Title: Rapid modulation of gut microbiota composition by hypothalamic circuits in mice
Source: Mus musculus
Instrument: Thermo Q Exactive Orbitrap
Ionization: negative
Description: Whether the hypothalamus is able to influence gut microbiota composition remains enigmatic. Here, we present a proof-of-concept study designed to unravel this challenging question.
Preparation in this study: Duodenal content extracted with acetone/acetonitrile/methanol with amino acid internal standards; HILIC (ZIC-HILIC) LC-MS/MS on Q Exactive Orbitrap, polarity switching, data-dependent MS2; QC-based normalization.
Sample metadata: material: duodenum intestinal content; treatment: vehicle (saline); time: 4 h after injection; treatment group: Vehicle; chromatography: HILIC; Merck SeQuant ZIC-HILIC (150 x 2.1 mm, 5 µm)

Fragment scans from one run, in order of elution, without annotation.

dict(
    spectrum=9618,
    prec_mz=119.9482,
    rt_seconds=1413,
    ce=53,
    peaks={61.988: 100, 91.993: 6, 70.969: 4}
)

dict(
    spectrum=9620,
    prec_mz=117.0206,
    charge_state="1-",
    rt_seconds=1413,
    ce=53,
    peaks={73.030: 100, 117.021: 24, 91.992: 19, 99.927: 18}
)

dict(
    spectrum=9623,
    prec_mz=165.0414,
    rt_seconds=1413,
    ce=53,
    peaks={165.043: 100, 78.960: 99, 108.939: 77, 58.050: 59, 86.055: 58}
)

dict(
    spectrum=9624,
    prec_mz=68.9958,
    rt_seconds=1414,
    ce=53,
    peaks={54.043: 100, 60.653: 99, 59.984: 99, 50.530: 90, 58.991: 87, 56.673: 82, 57.191: 81}
)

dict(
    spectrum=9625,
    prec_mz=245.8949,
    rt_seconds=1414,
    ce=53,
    peaks={61.988: 100}
)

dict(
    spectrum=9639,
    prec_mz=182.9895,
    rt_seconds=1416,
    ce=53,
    peaks={68.996: 100, 112.987: 27}
)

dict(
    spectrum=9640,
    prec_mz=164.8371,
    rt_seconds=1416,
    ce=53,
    peaks={164.837: 100, 91.993: 10, 78.960: 9, 96.962: 8}
)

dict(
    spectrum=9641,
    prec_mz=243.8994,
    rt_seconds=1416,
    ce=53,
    peaks={61.988: 100, 89.926: 4, 109.152: 2, 106.380: 2}
)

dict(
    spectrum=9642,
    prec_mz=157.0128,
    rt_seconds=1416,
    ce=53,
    peaks={91.991: 100, 89.025: 76, 101.319: 26, 83.618: 23, 58.969: 21}
)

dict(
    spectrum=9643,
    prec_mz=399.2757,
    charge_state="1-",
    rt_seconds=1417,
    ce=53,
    peaks={91.991: 100, 379.295: 71, 118.613: 67, 61.523: 53}
)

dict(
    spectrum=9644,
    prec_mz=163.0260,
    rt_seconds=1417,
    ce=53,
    peaks={61.989: 100, 159.038: 25, 92.948: 22, 59.928: 19, 55.032: 17}
)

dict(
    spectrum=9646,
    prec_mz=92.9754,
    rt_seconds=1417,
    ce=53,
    peaks={85.206: 100, 64.388: 99, 56.559: 87, 56.081: 81, 56.396: 76}
)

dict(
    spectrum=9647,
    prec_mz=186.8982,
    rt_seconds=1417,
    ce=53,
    peaks={61.988: 100, 122.896: 59, 186.898: 9, 136.161: 8, 80.901: 8}
)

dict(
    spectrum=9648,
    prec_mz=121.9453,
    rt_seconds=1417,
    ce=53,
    peaks={61.988: 100, 94.031: 35, 66.035: 18, 91.993: 17, 58.937: 12}
)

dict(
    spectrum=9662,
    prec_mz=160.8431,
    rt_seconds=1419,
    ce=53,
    peaks={160.843: 100, 73.030: 3, 59.014: 3, 71.014: 2, 85.031: 2, 51.016: 2}
)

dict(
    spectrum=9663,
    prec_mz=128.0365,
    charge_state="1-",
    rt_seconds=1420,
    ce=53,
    peaks={128.037: 100, 91.989: 19, 111.031: 10, 62.015: 9}
)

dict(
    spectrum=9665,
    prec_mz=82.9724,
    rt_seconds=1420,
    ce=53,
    peaks={70.962: 100}
)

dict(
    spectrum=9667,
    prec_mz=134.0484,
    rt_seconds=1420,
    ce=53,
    peaks={134.049: 100, 107.038: 39, 65.015: 21, 68.652: 16}
)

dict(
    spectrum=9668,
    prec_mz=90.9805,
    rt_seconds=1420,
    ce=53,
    peaks={78.260: 100, 56.706: 88, 65.874: 84}
)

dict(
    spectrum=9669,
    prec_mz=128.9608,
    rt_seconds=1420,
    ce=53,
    peaks={84.944: 100, 91.993: 17, 54.962: 15}
)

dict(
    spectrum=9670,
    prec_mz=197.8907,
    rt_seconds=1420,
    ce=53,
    peaks={61.988: 100, 91.993: 13, 67.772: 11, 108.158: 10, 114.648: 9, 63.873: 9, 64.747: 9, 117.981: 9, 90.206: 9, 60.727: 8, 59.396: 8}
)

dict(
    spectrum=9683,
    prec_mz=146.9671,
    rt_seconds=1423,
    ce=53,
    peaks={61.988: 100}
)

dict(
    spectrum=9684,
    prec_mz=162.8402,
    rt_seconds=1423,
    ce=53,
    peaks={162.840: 100, 61.988: 8, 91.991: 5, 102.879: 3, 122.884: 3, 74.920: 2, 71.083: 2}
)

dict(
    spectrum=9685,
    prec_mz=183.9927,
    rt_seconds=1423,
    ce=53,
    peaks={68.996: 100, 69.999: 56, 57.976: 17, 113.991: 13, 91.992: 12}
)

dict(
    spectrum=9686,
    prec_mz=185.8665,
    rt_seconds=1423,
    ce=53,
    peaks={61.988: 100, 139.874: 53, 157.885: 44, 57.976: 20, 91.992: 15, 106.106: 9, 96.907: 9}
)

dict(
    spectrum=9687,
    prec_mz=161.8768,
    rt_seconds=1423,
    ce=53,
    peaks={143.867: 100, 161.877: 69, 98.976: 23, 57.237: 22, 112.343: 21, 92.556: 21, 68.360: 20, 84.577: 20, 76.177: 18, 59.682: 16}
)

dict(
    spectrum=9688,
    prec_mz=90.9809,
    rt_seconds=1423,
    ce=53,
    peaks={60.785: 100, 62.358: 79, 59.155: 79, 65.397: 79}
)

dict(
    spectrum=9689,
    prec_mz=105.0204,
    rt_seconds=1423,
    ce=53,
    peaks={59.014: 100, 91.991: 9, 87.126: 8, 68.816: 7, 72.999: 6}
)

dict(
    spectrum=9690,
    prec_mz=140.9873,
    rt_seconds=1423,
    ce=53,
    peaks={91.993: 100, 86.051: 55, 66.069: 51, 94.889: 50, 57.976: 46}
)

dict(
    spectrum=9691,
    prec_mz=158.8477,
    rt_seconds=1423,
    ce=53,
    peaks={158.848: 100, 91.992: 31, 104.285: 31, 59.394: 27, 81.338: 26, 79.968: 26, 80.537: 25, 50.530: 23, 51.192: 21}
)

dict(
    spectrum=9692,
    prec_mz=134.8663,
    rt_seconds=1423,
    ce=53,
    peaks={92.026: 100, 134.867: 100, 65.014: 48, 89.025: 40, 66.010: 21}
)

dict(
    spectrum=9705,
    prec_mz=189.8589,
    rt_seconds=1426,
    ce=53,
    peaks={61.988: 100, 143.867: 57, 161.877: 39, 189.859: 6}
)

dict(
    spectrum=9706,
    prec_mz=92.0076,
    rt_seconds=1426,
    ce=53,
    peaks={74.055: 100, 51.386: 88, 60.216: 88, 79.435: 88, 51.437: 79, 56.079: 74, 61.112: 72}
)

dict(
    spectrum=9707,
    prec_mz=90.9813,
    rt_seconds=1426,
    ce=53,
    peaks={88.624: 100, 82.882: 94, 86.467: 88, 70.943: 80, 68.633: 79, 51.012: 68, 53.686: 62}
)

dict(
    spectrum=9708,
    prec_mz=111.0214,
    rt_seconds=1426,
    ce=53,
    peaks={78.960: 100, 111.021: 93, 91.993: 92, 80.516: 69, 56.660: 69, 67.575: 68, 102.834: 65, 76.798: 64}
)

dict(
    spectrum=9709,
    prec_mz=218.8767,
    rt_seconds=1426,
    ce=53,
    peaks={61.988: 100, 154.949: 25, 68.996: 15, 91.990: 11, 187.965: 10}
)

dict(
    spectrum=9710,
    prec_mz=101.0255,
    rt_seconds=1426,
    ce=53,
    peaks={91.990: 100, 76.493: 78, 52.511: 73}
)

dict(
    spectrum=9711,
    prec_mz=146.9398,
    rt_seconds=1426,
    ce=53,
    peaks={61.988: 100}
)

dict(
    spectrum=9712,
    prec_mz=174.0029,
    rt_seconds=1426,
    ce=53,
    peaks={61.988: 100, 91.989: 16, 98.089: 12, 52.989: 10}
)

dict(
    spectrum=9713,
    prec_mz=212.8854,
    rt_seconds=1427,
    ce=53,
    peaks={120.900: 100, 61.988: 62, 91.993: 23, 91.988: 20, 212.886: 18, 204.173: 17, 59.022: 14}
)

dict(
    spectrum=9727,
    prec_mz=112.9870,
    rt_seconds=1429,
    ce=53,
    peaks={68.996: 100, 112.987: 4}
)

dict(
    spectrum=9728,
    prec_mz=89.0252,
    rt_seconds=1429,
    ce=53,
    peaks={89.025: 100, 87.009: 2, 71.014: 2, 54.217: 2, 62.769: 2, 72.589: 2, 53.858: 1, 52.653: 1}
)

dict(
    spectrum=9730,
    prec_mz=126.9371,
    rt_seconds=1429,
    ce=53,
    peaks={82.947: 100, 86.513: 8, 64.063: 6, 64.552: 6, 52.717: 6, 83.163: 6, 62.765: 6}
)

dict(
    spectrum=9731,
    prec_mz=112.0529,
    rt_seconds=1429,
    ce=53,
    peaks={112.053: 100, 91.993: 7, 105.392: 7, 63.007: 6, 60.552: 5, 51.466: 5}
)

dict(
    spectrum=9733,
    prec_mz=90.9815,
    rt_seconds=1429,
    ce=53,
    peaks={77.208: 100, 75.662: 85}
)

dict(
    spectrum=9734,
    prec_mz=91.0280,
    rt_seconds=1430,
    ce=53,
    peaks={68.933: 100, 77.232: 93}
)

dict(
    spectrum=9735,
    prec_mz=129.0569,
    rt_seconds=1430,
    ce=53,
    peaks={84.944: 100, 65.156: 16, 117.355: 16, 56.843: 16, 76.739: 15, 56.706: 15}
)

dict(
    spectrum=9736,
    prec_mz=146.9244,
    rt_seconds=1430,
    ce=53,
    peaks={61.988: 100}
)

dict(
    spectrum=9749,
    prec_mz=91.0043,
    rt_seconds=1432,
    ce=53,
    peaks={68.206: 100, 67.664: 99, 66.626: 99}
)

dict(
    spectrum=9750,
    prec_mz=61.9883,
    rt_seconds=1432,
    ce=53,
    peaks={61.988: 100}
)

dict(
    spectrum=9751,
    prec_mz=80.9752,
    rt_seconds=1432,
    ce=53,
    peaks={66.897: 100, 54.000: 96}
)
